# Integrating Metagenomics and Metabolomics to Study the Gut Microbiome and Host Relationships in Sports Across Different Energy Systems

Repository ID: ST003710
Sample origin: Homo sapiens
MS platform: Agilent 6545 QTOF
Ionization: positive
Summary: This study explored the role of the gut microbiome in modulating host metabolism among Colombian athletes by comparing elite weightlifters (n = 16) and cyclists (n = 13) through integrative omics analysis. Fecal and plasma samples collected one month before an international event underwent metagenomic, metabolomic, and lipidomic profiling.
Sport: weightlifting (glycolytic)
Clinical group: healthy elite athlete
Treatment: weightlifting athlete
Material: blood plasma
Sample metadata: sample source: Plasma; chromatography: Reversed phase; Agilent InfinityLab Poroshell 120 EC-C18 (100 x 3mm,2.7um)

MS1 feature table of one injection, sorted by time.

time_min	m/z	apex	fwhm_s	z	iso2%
8.63	985.386	2.4e3	7	2	-
8.63	968.278	2.2e3	8	-	-
8.63	1088.926	2.2e3	6	2	-
8.63	1071.292	2.1e3	9	-	-
8.63	983.876	2.1e3	3	2	-
8.63	984.013	2.1e3	7	-	-
8.63	882.304	2.0e3	8	-	-
8.63	1083.676	2.0e3	10	2	-
8.63	1014.271	1.9e3	11	2	-
8.63	884.149	1.8e3	8	-	-
8.63	147.077	1.7e3	14	-	-
8.63	1099.679	1.6e3	11	-	-
8.63	386.291	1.5e3	5	-	-
8.63	983.829	1.5e3	7	3	-
8.63	968.613	1.5e3	10	-	-
8.63	983.942	1.5e3	11	3	-
8.63	1088.556	1.5e3	14	-	-
8.63	884.248	1.4e3	9	-	-
8.63	643.791	1.4e3	11	-	-
8.63	869.448	1.4e3	11	-	-
8.63	1066.261	1.3e3	9	-	-
8.63	645.320	1.2e3	12	-	-
8.65	985.719	7.9e3	7	-	-
8.65	965.272	7.1e3	9	3	-
8.65	881.653	6.8e3	7	1	-
8.65	1000.509	4.4e3	7	-	-
8.65	965.161	3.8e3	6	2	-
8.65	1089.056	3.4e3	11	2	-
8.65	869.047	3.4e3	5	2	-
8.65	971.611	3.3e3	7	-	-
8.65	868.948	3.1e3	5	-	-
8.65	882.110	2.9e3	10	-	-
8.65	982.610	2.9e3	13	-	-
8.65	985.491	2.8e3	8	2	-
8.65	869.247	2.6e3	8	-	-
8.65	965.550	2.6e3	8	3	-
8.65	982.720	2.4e3	6	1	-
8.65	1014.520	2.4e3	9	-	-
8.65	1014.396	2.4e3	7	2	-
8.65	1089.702	2.4e3	10	-	-
8.65	1084.054	2.3e3	9	-	-
8.65	1050.038	2.3e3	5	2	-
8.65	1021.521	2.3e3	12	-	-
8.65	971.744	2.1e3	6	-	-
8.65	1089.816	2.0e3	9	-	-
8.65	984.048	1.9e3	8	3	-
8.65	986.938	1.8e3	6	-	-
8.65	801.960	1.8e3	8	-	-
8.65	1092.425	1.8e3	9	-	-
8.65	944.470	1.7e3	8	-	-
8.65	1000.845	1.7e3	8	-	-
8.65	1080.551	1.3e3	11	-	-
8.67	633.256	7.8e3	3	-	-
8.67	585.271	5.2e3	5	-	-
8.67	982.499	5.2e3	8	-	-
8.67	1085.992	5.1e3	10	-	-
8.67	1000.393	3.7e3	9	-	-
8.67	965.439	2.7e3	7	3	-
8.67	869.346	2.7e3	5	-	-
8.67	1050.412	2.4e3	10	-	-
8.67	1050.162	2.3e3	7	-	-
8.67	965.994	2.3e3	6	-	-
8.67	887.247	2.3e3	12	-	-
8.67	1014.645	2.0e3	8	-	-
8.67	1092.673	1.9e3	14	-	-
8.67	248.124	1.7e3	18	-	-
8.67	963.605	1.5e3	10	-	-
8.67	1084.310	1.5e3	10	-	-
8.67	288.155	1.4e3	7	-	-
8.67	971.262	1.3e3	12	-	-
8.67	982.827	1.3e3	10	-	-
8.67	102.055	1.3e3	11	-	-
8.67	881.452	1.3e3	10	-	-
8.67	868.850	1.2e3	8	-	-
8.68	980.114	7.4e3	14	-	-
8.68	1086.112	6.5e3	11	2	-
8.68	1085.554	3.1e3	5	-	-
8.68	1000.282	3.0e3	6	3	-
8.68	1000.141	2.1e3	9	-	-
8.68	1000.728	1.9e3	9	-	-
8.68	977.832	1.6e3	11	-	-
8.68	981.056	1.6e3	10	-	-
8.68	1092.547	1.5e3	13	-	-
8.68	967.941	1.5e3	4	-	-
8.68	954.156	1.4e3	8	-	-
8.68	1088.679	1.3e3	14	2	-
8.70	106.087	4.3e3	6	-	-
8.70	1073.549	3.8e3	7	-	-
8.70	869.149	2.8e3	9	-	-
8.70	538.351	2.5e3	5	-	-
8.70	87.924	2.1e3	19	-	-
8.70	984.262	1.9e3	11	1	-
8.70	1000.169	1.7e3	6	-	-
8.70	994.508	1.4e3	8	-	-
8.70	954.379	1.3e3	9	-	-
8.70	1095.919	1.2e3	13	-	-
8.70	994.059	1.2e3	12	-	-
8.70	67.998	1.2e3	12	-	-
8.71	1086.490	5.5e3	10	-	-
8.71	1086.361	5.1e3	9	-	-
8.71	373.275	4.4e3	4	-	-
8.71	1073.174	2.0e3	7	2	-
8.71	1000.952	1.8e3	12	-	-
8.73	342.265	8.5e3	4	-	-
8.73	1073.422	3.1e3	8	-	-
8.73	1073.300	2.6e3	9	2	-
8.75	236.238	3.2e3	5	-	-
8.75	244.264	2.8e3	8	-	-
8.75	1088.800	2.0e3	12	-	-
8.75	1096.179	1.6e3	15	2	-
8.76	1096.436	2.2e3	5	-	-
8.76	1096.811	1.5e3	11	-	-
8.78	1094.052	2.5e3	11	-	-
8.80	966.276	4.5e3	14	3	-
8.80	1087.367	4.5e3	8	3	-
8.80	1087.240	4.1e3	8	1	-
8.80	966.388	3.3e3	11	3	-
8.80	1088.183	2.3e3	15	-	-
8.80	1094.554	1.5e3	10	-	-
8.81	966.501	6.5e3	9	-	-
8.81	1071.678	3.5e3	10	-	-
8.81	121.039	3.5e3	5	-	-
8.81	966.837	3.2e3	9	-	-
8.81	93.034	2.8e3	5	-	-
8.81	1087.868	2.3e3	8	-	-
8.81	1071.805	2.0e3	10	-	-
8.81	1090.432	2.0e3	5	-	-
8.81	1094.304	1.9e3	7	-	-
8.81	966.663	1.4e3	6	2	-
8.83	1071.303	6.6e3	10	-	-
8.83	200.237	2.3e3	4	-	-
8.83	1090.059	2.0e3	5	-	-
8.83	979.669	1.5e3	8	-	-
8.83	1090.185	1.5e3	13	2	-
8.85	456.333	7.9e3	4	1	-
8.85	1071.179	6.0e3	9	-	-
8.85	1071.054	4.7e3	9	2	-
8.85	207.175	2.2e3	6	-	-
8.85	107.085	1.4e3	14	-	-
8.85	969.388	1.2e3	8	-	-
8.86	342.264	8.9e3	5	-	-
8.86	1070.928	2.6e3	12	2	-
8.86	119.087	1.4e3	10	-	-
8.88	432.312	6.9e3	4	1	-
8.88	472.304	5.1e3	4	-	-
8.88	1094.180	1.7e3	13	-	-
8.90	1093.060	1.3e3	8	-	-
8.91	1083.187	2.7e3	4	-	-
8.91	966.274	1.2e3	8	-	-
8.93	235.005	4.3e3	5	-	-
8.93	270.280	2.5e3	4	-	-
8.93	718.282	2.2e3	5	-	-
8.93	223.006	1.7e3	5	-	-
8.93	61.008	1.2e3	15	-	-
8.95	209.153	3.2e3	3	-	-
8.95	332.316	3.0e3	4	-	-
8.95	1082.812	2.1e3	8	2	-
8.95	135.081	1.8e3	6	-	-
8.95	250.030	1.4e3	5	-	-
8.95	121.072	1.4e3	190	-	-
8.95	962.841	1.3e3	6	-	-
8.95	1066.930	1.2e3	9	-	-
8.96	288.254	3.4e3	4	-	-
8.96	1083.063	2.2e3	10	-	-
8.96	1067.056	1.9e3	9	-	-
8.96	1082.685	1.5e3	14	1	-
8.96	95.085	1.2e3	14	-	-
8.98	1082.939	1.8e3	15	-	-
9.00	123.117	1.3e3	5	-	-
9.01	272.259	3.4e3	4	-	-
9.04	214.254	4.7e3	5	1	-
9.06	209.060	8.9e3	5	-	-
9.06	412.308	2.7e3	4	1	-
9.06	55.935	2.7e3	29	-	-
9.09	106.942	1.5e3	11	-	-
9.09	105.070	1.3e3	23	-	-
9.09	965.607	1.2e3	12	-	-
9.11	597.364	1.7e3	5	-	-
9.11	180.103	1.5e3	7	-	-
9.11	76.943	1.2e3	22	-	-
9.13	432.311	4.9e3	5	-	-
9.13	450.322	3.7e3	4	-	-
9.13	616.177	2.1e3	7	1	-
9.13	258.280	1.7e3	4	-	-
9.14	356.280	2.8e3	6	-	-
9.16	286.275	3.0e3	7	-	-
9.16	268.263	2.0e3	6	-	-
9.18	90.948	5.4e3	42	-	-
9.18	106.086	5.3e3	5	-	-
9.18	332.297	2.2e3	4	-	-
9.19	388.307	2.8e3	4	-	-
9.19	212.201	2.7e3	4	-	-
9.21	389.269	2.0e3	4	-	-
9.23	262.253	9.0e3	5	1	-
9.23	251.128	3.7e3	4	-	-
9.23	153.055	2.3e3	5	-	-
9.23	67.998	1.7e3	9	-	-
9.23	165.055	1.4e3	12	-	-
9.23	360.230	1.4e3	4	-	-
9.23	102.091	1.3e3	20	-	-
